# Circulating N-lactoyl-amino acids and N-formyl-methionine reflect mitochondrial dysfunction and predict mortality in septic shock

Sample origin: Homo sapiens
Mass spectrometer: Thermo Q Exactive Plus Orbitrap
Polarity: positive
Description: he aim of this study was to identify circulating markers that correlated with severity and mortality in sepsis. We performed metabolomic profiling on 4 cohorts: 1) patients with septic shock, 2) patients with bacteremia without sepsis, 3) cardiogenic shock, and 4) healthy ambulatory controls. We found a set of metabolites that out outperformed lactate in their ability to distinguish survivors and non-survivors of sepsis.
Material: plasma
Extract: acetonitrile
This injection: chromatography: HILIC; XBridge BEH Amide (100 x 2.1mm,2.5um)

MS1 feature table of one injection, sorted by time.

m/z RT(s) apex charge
110.071 231 8.0e4 -
204.123 231 7.2e4 -
180.087 231 7.1e4 -
241.118 231 7.0e4 -
122.081 233 1.6e6 1
257.226 233 9.7e5 -
360.069 233 8.7e5 1
166.073 233 3.9e5 -
350.087 233 3.1e5 -
348.129 233 2.7e5 -
269.088 233 2.6e5 -
249.021 233 2.5e5 -
346.064 233 2.4e5 -
513.300 233 2.3e5 -
553.294 233 2.2e5 -
155.070 233 2.0e5 -
369.133 233 1.9e5 -
535.288 233 1.9e5 -
225.062 233 1.6e5 -
173.103 233 1.4e5 -
89.035 233 1.3e5 -
288.119 233 1.2e5 -
549.267 233 1.2e5 -
142.061 233 1.0e5 -
379.064 233 1.0e5 -
298.167 233 9.2e4 -
194.079 234 1.2e6 1
287.100 234 9.3e5 1
245.096 234 8.7e5 1
80.948 234 6.1e5 -
189.087 234 5.8e5 -
172.072 234 3.7e5 -
82.945 234 2.4e5 -
99.055 234 2.1e5 -
214.108 234 1.9e5 -
155.045 234 1.8e5 -
96.922 234 1.7e5 -
275.091 234 1.6e5 -
173.129 234 1.4e5 -
291.119 234 1.2e5 -
152.043 234 9.8e4 -
314.145 234 9.2e4 -
196.865 234 8.3e4 -
251.100 234 8.1e4 -
198.862 234 7.5e4 -
428.195 234 7.2e4 -
311.179 234 6.9e4 -
186.113 235 1.0e6 1
430.317 235 8.2e5 1
339.147 235 7.2e5 1
171.063 235 4.5e5 -
168.066 235 4.4e5 -
263.103 235 4.1e5 1
173.165 235 4.1e5 -
134.027 235 4.0e5 -
211.069 235 3.1e5 -
75.055 235 2.3e5 -
291.068 235 2.2e5 -
125.071 235 1.9e5 -
502.286 235 1.7e5 -
194.054 235 1.7e5 -
237.048 235 1.3e5 -
507.241 235 1.2e5 -
88.022 235 1.2e5 -
376.269 235 1.0e5 -
234.145 235 1.0e5 -
274.165 235 1.0e5 -
98.071 235 8.9e4 -
138.907 235 7.8e4 -
279.101 235 7.1e4 -
270.170 236 1.2e6 1
313.101 236 3.9e5 -
326.196 236 2.3e5 -
285.085 236 2.1e5 -
152.071 236 1.9e5 -
449.178 236 1.4e5 -
444.223 236 1.3e5 -
205.101 238 4.8e5 -
501.263 238 3.0e5 -
232.166 238 2.3e5 -
281.113 238 1.7e5 -
174.998 238 1.7e5 -
303.095 238 1.4e5 -
236.998 238 1.4e5 -
208.118 238 7.4e4 -
158.027 239 1.4e6 1
196.095 239 1.2e6 1
183.069 239 5.2e5 1
205.051 239 3.0e5 -
189.014 239 1.7e5 -
238.071 239 1.6e5 -
313.176 239 1.1e5 1
156.102 239 1.0e5 -
275.106 239 8.8e4 -
219.170 239 8.8e4 -
118.123 240 1.4e6 1
86.096 240 8.2e5 -
474.322 240 3.4e5 1
104.992 240 2.5e5 -
195.088 240 2.4e5 -
